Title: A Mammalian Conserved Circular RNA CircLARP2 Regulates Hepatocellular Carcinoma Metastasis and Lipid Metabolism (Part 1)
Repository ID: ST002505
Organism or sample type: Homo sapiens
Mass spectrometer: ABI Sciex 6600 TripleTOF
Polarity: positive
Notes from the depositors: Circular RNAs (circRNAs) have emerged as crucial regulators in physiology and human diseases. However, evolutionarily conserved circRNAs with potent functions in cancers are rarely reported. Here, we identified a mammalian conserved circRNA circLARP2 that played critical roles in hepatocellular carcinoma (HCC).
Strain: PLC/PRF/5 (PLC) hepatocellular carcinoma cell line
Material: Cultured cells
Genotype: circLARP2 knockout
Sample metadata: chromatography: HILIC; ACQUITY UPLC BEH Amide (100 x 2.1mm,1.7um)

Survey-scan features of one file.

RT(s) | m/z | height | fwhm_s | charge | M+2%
172 | 811.663 | 4.1e3 | 8 | 1 | -
172 | 145.075 | 3.3e3 | 3 | - | -
172 | 542.177 | 2.4e3 | 6 | - | -
172 | 372.075 | 1.8e4 | 11 | - | -
172 | 262.101 | 1.5e4 | 8 | - | -
172 | 543.184 | 1.1e4 | 11 | 1 | -
172 | 399.153 | 5.1e3 | 7 | - | -
172 | 175.086 | 4.2e3 | 5 | - | -
172 | 542.188 | 3.7e3 | 8 | - | -
172 | 437.352 | 3.5e3 | 3 | - | -
173 | 370.294 | 1.3e4 | 6 | 1 | -
173 | 434.334 | 1.1e4 | 5 | 1 | -
173 | 436.348 | 6.2e3 | 3 | - | -
173 | 358.291 | 5.4e3 | 6 | 1 | -
173 | 464.279 | 3.4e3 | 6 | - | -
173 | 307.106 | 2.5e3 | 5 | - | -
174 | 729.584 | 1.5e4 | 4 | 1 | -
174 | 717.585 | 6.6e3 | 4 | - | -
174 | 150.112 | 5.2e3 | 13 | - | -
174 | 813.677 | 4.8e3 | 6 | 1 | -
174 | 135.645 | 3.5e3 | 10 | - | -
174 | 502.116 | 3.3e3 | 4 | - | -
174 | 192.102 | 2.7e3 | 6 | - | -
174 | 307.110 | 2.4e3 | 8 | - | -
174 | 312.107 | 1.0e4 | 13 | - | -
174 | 112.050 | 8.9e3 | 8 | - | -
174 | 731.599 | 6.2e3 | 5 | 1 | -
174 | 263.091 | 6.0e3 | 8 | - | -
174 | 715.562 | 4.9e3 | 3 | - | -
174 | 454.135 | 3.5e3 | 13 | - | -
174 | 266.085 | 3.3e3 | 23 | - | -
174 | 785.643 | 2.8e3 | 6 | - | -
174 | 424.145 | 2.1e3 | 8 | - | -
175 | 257.111 | 5.6e3 | 10 | - | -
175 | 373.077 | 5.1e3 | 10 | - | -
175 | 399.147 | 4.9e3 | 9 | - | -
175 | 319.128 | 3.4e3 | 4 | - | -
175 | 356.273 | 3.2e3 | 4 | - | -
175 | 236.129 | 2.8e3 | 6 | - | -
175 | 302.135 | 2.1e3 | 10 | - | -
175 | 113.034 | 6.4e3 | 10 | - | -
175 | 339.286 | 6.1e3 | 5 | - | -
175 | 272.099 | 3.2e3 | 6 | - | -
175 | 101.108 | 3.1e3 | 4 | - | -
175 | 761.513 | 3.1e3 | 7 | 1 | -
175 | 238.109 | 3.0e3 | 6 | - | -
175 | 81.044 | 2.3e3 | 6 | - | -
175 | 495.363 | 2.1e3 | 5 | - | -
176 | 347.162 | 1.0e4 | 5 | 1 | -
176 | 121.039 | 5.0e3 | 8 | - | -
176 | 408.320 | 5.0e3 | 4 | - | -
176 | 289.137 | 4.4e3 | 8 | - | -
176 | 298.095 | 3.8e3 | 17 | - | -
176 | 371.074 | 3.8e3 | 8 | - | -
176 | 687.533 | 3.1e3 | 4 | - | -
176 | 145.077 | 3.1e3 | 5 | - | -
176 | 295.101 | 3.1e3 | 5 | 1 | -
176 | 467.333 | 2.9e3 | 4 | - | -
176 | 192.050 | 2.9e3 | 15 | - | -
177 | 673.528 | 4.6e3 | 5 | 1 | -
177 | 226.083 | 4.4e3 | 9 | - | -
177 | 281.094 | 4.4e3 | 9 | - | -
177 | 334.293 | 3.7e3 | 5 | - | -
177 | 137.044 | 3.2e3 | 9 | - | -
177 | 508.369 | 1.4e4 | 4 | 1 | -
177 | 293.101 | 8.8e3 | 10 | - | -
177 | 311.120 | 7.4e3 | 10 | - | -
177 | 571.359 | 6.2e3 | 5 | - | -
177 | 260.121 | 5.6e3 | 11 | - | -
177 | 494.355 | 5.4e3 | 5 | - | -
177 | 301.149 | 4.5e3 | 7 | - | -
177 | 390.092 | 3.9e3 | 7 | - | -
177 | 295.098 | 3.1e3 | 5 | 1 | -
177 | 221.089 | 2.2e3 | 6 | - | -
178 | 226.080 | 4.8e3 | 7 | - | -
178 | 231.042 | 4.7e3 | 12 | - | -
178 | 158.115 | 4.4e3 | 9 | - | -
178 | 661.516 | 3.7e3 | 4 | 1 | -
178 | 233.171 | 3.4e3 | 13 | - | -
178 | 204.121 | 3.1e3 | 5 | - | -
178 | 238.105 | 2.8e3 | 3 | - | -
178 | 647.507 | 2.6e3 | 5 | - | -
178 | 125.070 | 2.5e3 | 8 | - | -
179 | 342.263 | 1.5e4 | 4 | 1 | -
179 | 260.125 | 6.1e3 | 7 | - | -
179 | 390.084 | 4.3e3 | 10 | - | -
179 | 351.098 | 3.4e3 | 6 | - | -
179 | 124.087 | 3.3e3 | 17 | - | -
179 | 218.095 | 3.2e3 | 4 | - | -
179 | 239.139 | 2.4e3 | 3 | - | -
179 | 218.064 | 2.1e3 | 7 | - | -
179 | 148.036 | 2.1e3 | 7 | - | -
179 | 606.446 | 5.4e3 | 3 | - | -
179 | 355.063 | 2.4e3 | 12 | - | -
180 | 159.049 | 8.6e3 | 6 | - | -
180 | 247.111 | 7.6e3 | 12 | 1 | -
180 | 318.296 | 5.7e3 | 5 | - | -
180 | 156.076 | 2.9e3 | 33 | - | -
180 | 330.260 | 2.1e3 | 6 | - | -
180 | 543.316 | 2.1e3 | 5 | - | -
181 | 116.045 | 1.0e4 | 6 | - | -
181 | 452.311 | 9.5e3 | 4 | 1 | -
181 | 229.026 | 3.2e3 | 13 | - | -
181 | 578.412 | 3.2e3 | 5 | 1 | -
181 | 166.070 | 1.9e4 | 9 | 1 | 4
181 | 102.128 | 1.0e4 | 5 | - | -
181 | 316.282 | 8.9e3 | 4 | - | -
181 | 229.029 | 3.4e3 | 11 | - | -
181 | 718.556 | 2.6e3 | 5 | - | -
181 | 598.378 | 2.5e3 | 4 | - | -
181 | 596.367 | 2.0e3 | 4 | - | -
182 | 338.339 | 1.1e4 | 21 | 1 | -
182 | 206.080 | 6.9e3 | 8 | 1 | -
182 | 719.562 | 5.9e3 | 7 | 1 | 19
183 | 520.506 | 5.2e3 | 4 | 1 | -
183 | 552.398 | 5.1e3 | 4 | 1 | -
183 | 261.124 | 3.6e3 | 12 | - | -
183 | 550.380 | 1.7e4 | 5 | 1 | -
183 | 167.118 | 1.0e4 | 3 | - | -
183 | 349.166 | 2.7e3 | 3 | - | -
183 | 844.611 | 2.5e3 | 6 | 1 | -
184 | 550.384 | 1.4e4 | 6 | 1 | -
184 | 238.091 | 9.1e3 | 6 | - | -
184 | 130.064 | 7.6e3 | 8 | - | -
184 | 196.083 | 4.2e3 | 10 | 1 | -
184 | 538.382 | 3.4e3 | 6 | 1 | -
184 | 334.291 | 2.6e3 | 7 | - | -
184 | 385.270 | 2.2e3 | 3 | - | -
185 | 331.203 | 1.2e4 | 4 | 1 | -
185 | 536.369 | 6.7e3 | 3 | 1 | -
185 | 504.340 | 7.7e3 | 5 | 1 | -
185 | 464.312 | 5.1e3 | 4 | 1 | -
185 | 520.730 | 4.8e3 | 3 | - | -
185 | 158.117 | 2.7e3 | 4 | - | -
186 | 542.321 | 1.8e4 | 3 | 1 | -
186 | 626.324 | 4.8e3 | 4 | 1 | 19
186 | 271.093 | 4.6e3 | 9 | 1 | -
186 | 265.083 | 4.2e3 | 3 | - | -
186 | 104.107 | 3.4e3 | 5 | - | -
186 | 252.106 | 2.5e3 | 7 | - | -
186 | 317.249 | 2.2e3 | 4 | - | -
187 | 438.295 | 1.8e4 | 3 | 1 | 6
187 | 339.287 | 4.4e3 | 5 | - | -
187 | 312.124 | 3.3e3 | 9 | - | -
188 | 478.324 | 8.8e3 | 3 | 1 | -
188 | 320.104 | 7.6e3 | 5 | 1 | -
188 | 518.318 | 7.0e3 | 7 | 1 | -
188 | 570.337 | 6.9e3 | 3 | 1 | -
188 | 263.118 | 2.9e3 | 4 | - | -
188 | 494.800 | 2.8e3 | 5 | - | -
188 | 554.276 | 2.1e3 | 3 | - | -
189 | 110.070 | 5.8e3 | 8 | - | -
189 | 174.059 | 4.6e3 | 5 | - | -
189 | 220.106 | 4.1e3 | 16 | - | -
189 | 329.150 | 3.3e3 | 11 | - | -
189 | 601.311 | 3.3e3 | 3 | - | -
189 | 224.065 | 3.3e3 | 10 | - | -
189 | 302.234 | 3.1e3 | 4 | - | -
189 | 263.070 | 3.1e3 | 7 | - | -
189 | 298.093 | 2.8e3 | 5 | - | -
189 | 208.135 | 2.5e3 | 4 | - | -
189 | 299.096 | 2.4e3 | 3 | - | -
189 | 492.784 | 2.3e3 | 3 | - | -
189 | 153.995 | 2.3e3 | 5 | - | -
189 | 176.072 | 2.2e3 | 5 | - | -
189 | 216.096 | 1.2e4 | 16 | - | -
189 | 492.307 | 9.9e3 | 3 | 1 | -
189 | 127.097 | 6.6e3 | 3 | - | -
189 | 476.311 | 4.2e3 | 5 | 1 | -
189 | 180.088 | 2.3e3 | 6 | - | -
189 | 598.289 | 2.3e3 | 5 | - | -
190 | 173.080 | 1.7e4 | 5 | - | -
190 | 483.321 | 6.1e3 | 6 | 1 | -
190 | 245.093 | 6.0e3 | 5 | 1 | -
190 | 84.055 | 4.5e3 | 14 | - | -
190 | 155.069 | 3.6e3 | 7 | - | -
191 | 526.289 | 1.8e4 | 3 | 1 | -
191 | 235.117 | 9.4e3 | 7 | 1 | -
191 | 528.303 | 3.9e3 | 4 | - | -
191 | 233.174 | 2.3e3 | 6 | - | -
191 | 502.289 | 1.2e4 | 4 | 1 | -
191 | 483.359 | 7.3e3 | 3 | - | -
191 | 222.115 | 3.7e3 | 12 | - | -
191 | 281.096 | 2.6e3 | 4 | 1 | -
192 | 152.056 | 8.9e3 | 7 | - | -
192 | 273.089 | 8.3e3 | 4 | 1 | -
192 | 411.354 | 3.2e3 | 7 | 1 | -
192 | 296.146 | 2.3e3 | 2 | - | -
193 | 388.225 | 1.2e4 | 4 | 1 | -
194 | 493.370 | 3.4e3 | 6 | 1 | -
194 | 298.112 | 6.4e3 | 8 | - | -
194 | 493.374 | 4.2e3 | 6 | 1 | -
194 | 150.057 | 3.8e3 | 6 | - | -
194 | 323.107 | 2.5e3 | 6 | - | -
194 | 247.143 | 2.1e3 | 5 | - | -
195 | 192.101 | 1.8e4 | 4 | 1 | -
195 | 491.357 | 4.7e3 | 4 | 1 | -
196 | 454.291 | 1.1e4 | 4 | 1 | 5
196 | 120.080 | 1.0e4 | 4 | 1 | -
196 | 158.153 | 7.2e3 | 4 | - | -
196 | 284.097 | 6.1e3 | 17 | 1 | -
196 | 288.215 | 5.8e3 | 5 | 1 | -
197 | 651.530 | 1.1e4 | 4 | 1 | -
197 | 653.546 | 5.6e3 | 5 | 1 | -
197 | 452.275 | 5.3e3 | 5 | 1 | -
197 | 649.516 | 3.4e3 | 5 | 1 | -
197 | 296.132 | 3.0e3 | 12 | - | -
197 | 229.026 | 8.5e3 | 5 | - | -
197 | 183.021 | 4.0e3 | 5 | - | -
197 | 341.303 | 3.7e3 | 4 | 1 | -
197 | 909.541 | 2.3e3 | 4 | 1 | -
198 | 320.104 | 8.3e3 | 4 | 1 | 6
198 | 613.515 | 6.8e3 | 3 | 1 | -
198 | 623.500 | 6.6e3 | 4 | 1 | -
198 | 615.530 | 6.0e3 | 4 | 1 | -
198 | 153.040 | 4.2e3 | 5 | - | -
198 | 339.287 | 2.9e3 | 8 | 1 | -
198 | 361.270 | 2.4e3 | 4 | - | -
198 | 465.342 | 2.4e3 | 5 | - | -
198 | 99.091 | 2.3e3 | 5 | - | -
198 | 598.412 | 2.2e3 | 3 | - | -
199 | 597.484 | 2.7e3 | 3 | - | -
200 | 679.506 | 5.4e3 | 5 | 1 | -
200 | 617.545 | 2.2e3 | 5 | 1 | -
200 | 340.259 | 2.2e3 | 5 | 2 | -
200 | 174.077 | 1.4e4 | 8 | 1 | -
200 | 107.048 | 5.5e3 | 5 | 1 | -
200 | 509.368 | 2.8e3 | 5 | 1 | -
201 | 589.514 | 3.8e3 | 4 | 1 | 21
202 | 577.517 | 1.6e4 | 4 | 1 | 7
202 | 400.278 | 7.8e3 | 4 | 1 | -
202 | 189.085 | 6.9e3 | 10 | 1 | 13
202 | 307.112 | 2.1e3 | 10 | - | -
203 | 512.331 | 5.4e3 | 5 | 1 | -
203 | 549.484 | 4.6e3 | 6 | 1 | 10
204 | 204.122 | 1.1e4 | 5 | 1 | -
204 | 120.080 | 7.7e3 | 5 | 1 | -
204 | 166.086 | 3.4e3 | 5 | - | -
204 | 208.096 | 2.9e3 | 5 | 1 | -
204 | 162.090 | 2.1e3 | 5 | - | -
204 | 158.117 | 1.7e4 | 5 | 1 | -
204 | 231.043 | 1.6e4 | 6 | 1 | -
204 | 170.116 | 9.5e3 | 5 | 1 | -
204 | 86.096 | 3.3e3 | 5 | - | -
204 | 186.111 | 3.2e3 | 5 | - | -
204 | 142.122 | 3.2e3 | 5 | - | -
205 | 188.070 | 1.3e4 | 10 | - | -
205 | 130.064 | 6.6e3 | 10 | 1 | -
205 | 259.108 | 6.1e3 | 4 | 1 | -
205 | 146.059 | 3.0e3 | 4 | - | -
205 | 274.199 | 2.2e3 | 5 | 1 | -
206 | 183.022 | 1.2e4 | 4 | 1 | 5
206 | 265.102 | 1.2e4 | 14 | - | -
206 | 211.016 | 5.3e3 | 4 | 1 | -
206 | 153.995 | 4.5e3 | 4 | 1 | -
206 | 231.112 | 3.3e3 | 6 | - | -
207 | 352.130 | 6.9e3 | 4 | - | -
207 | 335.104 | 2.2e3 | 4 | - | -
207 | 281.096 | 3.9e3 | 6 | 1 | -
207 | 173.080 | 2.2e3 | 4 | - | -
208 | 609.054 | 4.3e3 | 8 | 1 | 45
208 | 307.042 | 3.1e3 | 4 | - | -
208 | 662.057 | 3.1e3 | 8 | - | -
209 | 153.040 | 2.8e3 | 4 | - | -
209 | 229.095 | 1.6e4 | 6 | 1 | -
209 | 205.097 | 1.2e4 | 5 | - | -
209 | 159.091 | 8.6e3 | 10 | 1 | -
210 | 60.080 | 1.5e4 | 3 | - | -
211 | 103.790 | 1.2e4 | 5 | - | -
211 | 147.116 | 5.0e3 | 5 | - | -
211 | 148.111 | 1.3e4 | 3 | 1 | -
211 | 605.058 | 1.0e4 | 7 | - | -
211 | 611.058 | 2.7e3 | 3 | - | -
211 | 86.096 | 2.3e3 | 5 | - | -
211 | 194.079 | 2.1e3 | 5 | - | -
212 | 377.143 | 1.5e4 | 7 | 1 | -
212 | 226.090 | 7.7e3 | 6 | - | -
212 | 190.125 | 2.9e3 | 5 | - | -
212 | 491.254 | 2.3e3 | 4 | - | -
213 | 263.068 | 1.5e4 | 4 | - | -
213 | 327.140 | 8.7e3 | 3 | - | -
213 | 297.091 | 3.5e3 | 5 | - | -
213 | 203.048 | 3.1e3 | 4 | - | -
213 | 232.170 | 7.5e3 | 5 | - | -
213 | 153.038 | 4.3e3 | 6 | - | -
213 | 297.086 | 3.3e3 | 5 | - | -
213 | 285.081 | 3.2e3 | 4 | - | -
213 | 175.118 | 2.8e3 | 22 | - | -
214 | 268.100 | 1.1e4 | 8 | - | -
214 | 189.086 | 8.7e3 | 5 | 1 | -
214 | 264.108 | 3.1e3 | 15 | - | -
214 | 295.082 | 2.6e3 | 9 | - | -
214 | 306.116 | 2.3e3 | 5 | - | -
214 | 229.063 | 2.2e3 | 3 | - | -
215 | 307.042 | 7.7e3 | 8 | 1 | -
215 | 136.061 | 4.9e3 | 15 | - | -
215 | 202.053 | 4.2e3 | 7 | - | -
215 | 291.068 | 3.5e3 | 6 | 1 | -
215 | 338.337 | 3.5e3 | 9 | - | -
215 | 266.086 | 2.2e3 | 7 | - | -
215 | 265.104 | 9.6e3 | 16 | - | -
215 | 202.050 | 3.8e3 | 7 | - | -
216 | 260.185 | 1.9e4 | 4 | 1 | -
216 | 174.075 | 7.2e3 | 5 | - | -
216 | 119.034 | 6.0e3 | 8 | 1 | -
216 | 110.034 | 4.1e3 | 8 | - | -
216 | 409.113 | 3.2e3 | 7 | 1 | -
216 | 338.115 | 3.2e3 | 7 | - | -
216 | 204.066 | 2.7e3 | 5 | - | -
217 | 414.296 | 9.2e3 | 3 | 1 | -
217 | 222.078 | 7.7e3 | 4 | 1 | -
217 | 176.072 | 5.0e3 | 5 | - | -
217 | 352.130 | 3.5e3 | 3 | - | -
217 | 128.107 | 2.5e3 | 5 | - | -
217 | 263.103 | 8.4e3 | 5 | - | -
218 | 328.133 | 1.1e4 | 5 | - | -
218 | 346.127 | 2.2e3 | 4 | - | -
219 | 72.081 | 3.1e3 | 8 | - | -
219 | 245.184 | 2.9e3 | 5 | - | -
219 | 90.092 | 2.3e3 | 3 | - | -
219 | 136.062 | 3.2e3 | 8 | - | -
220 | 313.122 | 2.7e3 | 3 | - | -
221 | 120.101 | 1.2e4 | 3 | 1 | -
221 | 102.090 | 3.5e3 | 3 | - | -
221 | 247.075 | 8.0e3 | 4 | 1 | 8
221 | 419.550 | 3.2e3 | 18 | - | -
221 | 229.065 | 3.1e3 | 4 | - | -
221 | 579.559 | 2.5e3 | 14 | - | -
222 | 94.064 | 1.3e4 | 3 | 1 | -
222 | 603.062 | 7.0e3 | 20 | 1 | -
222 | 552.058 | 6.3e3 | 15 | 1 | -
222 | 499.051 | 5.3e3 | 12 | - | -
222 | 501.050 | 5.1e3 | 16 | - | -
222 | 550.059 | 3.7e3 | 12 | - | -
222 | 664.053 | 2.7e3 | 16 | - | -
222 | 503.048 | 2.4e3 | 16 | - | -
222 | 136.650 | 2.2e3 | 3 | - | -
223 | 144.101 | 4.1e3 | 5 | - | -
223 | 340.045 | 3.3e3 | 20 | - | -
223 | 285.047 | 2.1e3 | 18 | - | -
223 | 177.042 | 5.8e3 | 25 | - | -
223 | 446.052 | 5.2e3 | 21 | - | -
223 | 338.049 | 4.7e3 | 21 | - | -
223 | 445.053 | 4.1e3 | 20 | - | -
223 | 444.054 | 4.1e3 | 17 | - | -
223 | 447.050 | 3.3e3 | 20 | - | -
223 | 417.554 | 3.1e3 | 15 | - | -
223 | 448.048 | 2.7e3 | 21 | - | -
223 | 580.556 | 2.6e3 | 18 | - | -
223 | 190.106 | 2.2e3 | 5 | - | -
223 | 874.069 | 2.1e3 | 14 | - | -
224 | 713.062 | 1.3e4 | 16 | - | -
224 | 179.040 | 6.2e3 | 21 | - | -
224 | 251.101 | 5.5e3 | 4 | - | -
224 | 554.054 | 5.2e3 | 16 | - | -
224 | 662.056 | 5.2e3 | 16 | - | -
224 | 709.068 | 4.9e3 | 14 | 1 | -
224 | 656.063 | 3.2e3 | 16 | - | -
224 | 418.552 | 3.0e3 | 17 | - | -
224 | 578.560 | 2.7e3 | 17 | - | -
224 | 556.050 | 2.5e3 | 15 | - | -
224 | 166.072 | 2.3e3 | 6 | - | -
225 | 605.061 | 1.5e4 | 16 | 1 | 97
225 | 711.066 | 1.0e4 | 16 | 1 | -
225 | 715.059 | 9.9e3 | 17 | - | -
225 | 609.054 | 7.8e3 | 16 | - | -
225 | 658.062 | 7.2e3 | 14 | 1 | 103
225 | 499.056 | 7.0e3 | 17 | - | -
225 | 497.056 | 5.6e3 | 15 | 1 | -
225 | 717.056 | 5.5e3 | 17 | 1 | 36
225 | 608.055 | 3.7e3 | 18 | - | -
225 | 129.101 | 2.3e3 | 4 | - | -
225 | 567.266 | 2.6e3 | 3 | - | -
226 | 94.064 | 1.0e4 | 3 | - | -
226 | 666.428 | 5.4e3 | 3 | 1 | -
226 | 152.056 | 4.7e3 | 5 | - | -
227 | 192.067 | 4.3e3 | 4 | - | -
227 | 295.163 | 3.4e3 | 8 | - | -
227 | 146.061 | 2.9e3 | 7 | - | -
227 | 198.062 | 2.8e3 | 4 | - | -
227 | 421.240 | 2.5e3 | 4 | - | -
227 | 174.057 | 2.2e3 | 5 | - | -
227 | 714.058 | 2.1e3 | 20 | - | -
228 | 144.065 | 8.6e3 | 4 | - | -
228 | 150.057 | 3.6e3 | 5 | - | -
228 | 432.762 | 2.6e3 | 3 | 2 | -
228 | 133.031 | 2.1e3 | 4 | - | -
228 | 611.050 | 3.6e3 | 16 | 1 | -
228 | 579.553 | 2.3e3 | 7 | - | -
228 | 420.548 | 2.1e3 | 19 | - | -
229 | 277.115 | 5.0e3 | 5 | 1 | -
230 | 236.091 | 1.9e4 | 4 | 1 | -
230 | 272.069 | 8.3e3 | 4 | - | -
230 | 267.135 | 5.0e3 | 4 | - | -
230 | 249.090 | 4.7e3 | 6 | 1 | -
230 | 231.169 | 4.5e3 | 4 | - | -
230 | 196.063 | 3.5e3 | 4 | - | -
230 | 753.441 | 3.2e3 | 5 | 1 | -
230 | 316.093 | 2.7e3 | 4 | - | -
230 | 207.059 | 2.4e3 | 5 | - | -
